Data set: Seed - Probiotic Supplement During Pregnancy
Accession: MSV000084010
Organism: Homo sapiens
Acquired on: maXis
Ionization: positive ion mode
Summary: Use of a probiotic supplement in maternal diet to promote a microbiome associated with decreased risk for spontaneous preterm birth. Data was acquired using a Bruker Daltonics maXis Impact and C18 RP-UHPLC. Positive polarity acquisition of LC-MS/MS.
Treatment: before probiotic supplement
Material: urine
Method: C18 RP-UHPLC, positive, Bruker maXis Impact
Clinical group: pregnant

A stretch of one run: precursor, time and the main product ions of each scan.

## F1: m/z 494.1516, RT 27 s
mass_to_charge = [110.0600,113.0212,124.0504,141.0171,152.0708,153.0737,167.0570,168.0580,328.1038]
ab = [0.040,0.024,0.024,0.025,1.000,0.128,0.422,0.028,0.052]

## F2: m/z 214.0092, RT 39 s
mass_to_charge = [84.0554,111.0546,138.0688,169.0735,170.0804,171.0832,185.1031]
ab = [0.039,0.056,0.045,0.037,1.000,0.115,0.131]

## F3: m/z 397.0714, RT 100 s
mass_to_charge = [105.0352,118.0661,144.0800,163.0076,174.0222,175.0280,192.0348,193.0348,202.0480,210.0449,211.0509,218.0127,218.0442,219.0172,220.0984,228.0560,236.0247,237.0273,254.0340,309.0895,327.1010,345.1134]
ab = [0.046,0.047,0.086,0.070,1.000,0.078,0.537,0.090,0.048,0.480,0.090,0.406,0.045,0.054,0.046,0.125,0.311,0.056,0.274,0.048,0.116,0.039]

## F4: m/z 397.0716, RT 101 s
mass_to_charge = [105.0329,144.0807,174.0227,175.0267,178.0186,192.0332,193.0349,210.0443,218.0118,219.0178,228.0539,236.0235,237.0270,254.0360,296.0534,309.0943,327.1110,337.1008]
ab = [0.138,0.066,1.000,0.122,0.096,0.847,0.059,0.470,0.498,0.073,0.173,0.461,0.074,0.187,0.057,0.049,0.047,0.051]

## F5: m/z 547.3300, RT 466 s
mass_to_charge = [98.9891,263.0462,319.1093,320.1119,375.1734,376.1742,431.2354,432.2367,487.2935,488.2980,509.2798,510.2779]
ab = [0.033,0.045,0.322,0.048,1.000,0.252,0.499,0.204,0.098,0.064,0.477,0.109]

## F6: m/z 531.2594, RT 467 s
mass_to_charge = [319.1092,375.1724,376.1835,531.2625]
ab = [0.094,0.136,0.035,1.000]

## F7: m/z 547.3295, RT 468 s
mass_to_charge = [82.9445,263.0454,319.1114,320.1135,375.1723,376.1760,377.1786,431.2357,432.2396,487.2939,488.3065,509.2826,510.2891,511.2957]
ab = [0.033,0.104,0.363,0.037,1.000,0.239,0.049,0.273,0.154,0.094,0.043,0.387,0.088,0.033]

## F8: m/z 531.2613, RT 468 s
mass_to_charge = [319.1107,375.1745,376.1855,431.2298,531.2621]
ab = [0.081,0.162,0.047,0.059,1.000]

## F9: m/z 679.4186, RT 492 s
mass_to_charge = [677.4021,679.4165]
ab = [0.054,1.000]

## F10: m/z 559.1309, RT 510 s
mass_to_charge = [184.8958,559.1312]
ab = [0.014,1.000]

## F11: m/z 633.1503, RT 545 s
mass_to_charge = [75.0438,184.8886,223.0623,224.0693,225.0469,225.0654,227.0365,268.9931,283.0478,285.0110,299.0588,300.0666,301.0640,355.0724,356.0699,357.0714,358.0642,360.0245,373.0974,633.1488]
ab = [0.007,0.008,0.033,0.007,0.010,0.016,0.010,0.015,0.013,0.012,0.013,0.007,0.009,0.014,0.020,0.026,0.008,0.007,0.013,1.000]

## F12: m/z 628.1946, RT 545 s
mass_to_charge = [73.0445,207.0339,223.0624,225.0451,242.8455,267.0000,281.0506,285.0095,286.0132,297.0808,299.0659,341.0232,355.0698,356.0700,357.0724,359.0328,371.0983,373.0966,429.0887]
ab = [0.171,0.224,0.460,0.280,0.109,0.175,0.189,0.461,0.147,0.107,0.525,0.113,1.000,0.490,0.123,0.090,0.177,0.102,0.093]

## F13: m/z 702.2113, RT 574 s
mass_to_charge = [149.0435,207.0349,223.0659,224.0675,225.0440,267.0003,281.0498,285.0101,297.0784,298.0877,299.0644,300.0653,301.0627,341.0182,342.0172,355.0716,356.0714,357.0678,359.0290,360.0348,361.0268,371.1015,372.1051,373.0972,429.0915,430.0923,431.0857,445.1184]
ab = [0.065,0.091,0.357,0.102,0.085,0.254,0.222,0.375,0.094,0.068,0.287,0.116,0.052,0.285,0.085,1.000,0.357,0.226,0.279,0.127,0.091,0.213,0.081,0.057,0.297,0.075,0.103,0.051]

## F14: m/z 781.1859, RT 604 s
mass_to_charge = [73.0455,149.0427,223.0656,224.0667,225.0417,225.0605,281.0501,283.0505,285.0116,299.0639,301.0591,341.0186,342.0201,343.0161,355.0738,356.0729,357.0703,358.0728,360.0323,361.0278,371.1042,373.0986,429.0875,430.0930,431.0849,432.0819,781.1860]
ab = [0.009,0.014,0.020,0.018,0.020,0.021,0.012,0.018,0.015,0.031,0.017,0.017,0.013,0.024,0.062,0.057,0.058,0.009,0.015,0.020,0.014,0.021,0.011,0.013,0.012,0.009,1.000]

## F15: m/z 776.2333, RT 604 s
mass_to_charge = [107.9685,147.0685,149.0473,223.0645,224.0645,266.9978,281.0514,282.0510,285.0111,286.0141,297.0832,299.0635,300.0631,341.0161,342.0190,355.0706,356.0692,357.0687,359.0268,360.0250,371.1036,372.1015,373.0985,429.0904,430.0891,431.0873,445.1238,503.0952]
ab = [0.062,0.071,0.101,0.284,0.066,0.156,0.138,0.112,0.183,0.072,0.145,0.372,0.152,0.152,0.069,1.000,0.382,0.256,0.247,0.069,0.303,0.124,0.110,0.406,0.068,0.062,0.122,0.057]

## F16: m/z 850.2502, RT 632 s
mass_to_charge = [149.0445,221.0859,223.0649,225.0490,239.0986,267.0005,281.0529,285.0117,297.0838,299.0640,300.0636,341.0180,342.0170,343.0148,355.0709,356.0718,357.0699,358.0687,359.0283,360.0266,361.0289,371.1015,372.1017,373.0899,429.0905,430.0907,431.0910,445.1210]
ab = [0.073,0.052,0.187,0.065,0.057,0.094,0.113,0.146,0.110,0.296,0.064,0.133,0.058,0.045,1.000,0.390,0.211,0.063,0.251,0.067,0.044,0.376,0.133,0.072,0.258,0.093,0.054,0.121]

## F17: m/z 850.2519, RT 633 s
mass_to_charge = [147.0662,207.0308,221.0841,223.0648,225.0437,266.9995,281.0530,285.0116,297.0825,299.0623,300.0626,301.0621,341.0184,342.0172,355.0707,356.0707,357.0718,359.0284,360.0327,361.0259,371.1011,372.1032,373.0969,415.0390,429.0869,430.0876,431.0871,445.1174]
ab = [0.058,0.064,0.053,0.312,0.055,0.072,0.234,0.152,0.079,0.322,0.060,0.080,0.186,0.055,1.000,0.346,0.201,0.257,0.089,0.068,0.346,0.207,0.106,0.081,0.273,0.197,0.102,0.202]

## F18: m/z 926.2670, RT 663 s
mass_to_charge = [147.0659,149.0454,223.0645,266.9986,281.0497,282.0506,285.0114,297.0832,299.0620,341.0191,342.0188,355.0702,356.0718,357.0678,358.0715,359.0297,360.0296,361.0305,371.1022,372.1015,373.0963,415.0433,429.0896,430.0899,431.0885,445.1184,446.1226,447.1196]
ab = [0.055,0.053,0.200,0.098,0.155,0.045,0.113,0.113,0.222,0.135,0.050,1.000,0.394,0.265,0.054,0.272,0.070,0.074,0.352,0.165,0.144,0.053,0.317,0.120,0.119,0.125,0.065,0.047]

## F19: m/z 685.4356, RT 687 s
mass_to_charge = [685.4357]
ab = [1.000]

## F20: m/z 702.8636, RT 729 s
mass_to_charge = [90.9765,158.9645,226.9527,227.9571,294.9394,362.9271,427.8709,430.9151]
ab = [0.067,0.238,1.000,0.064,0.049,0.148,0.021,0.098]
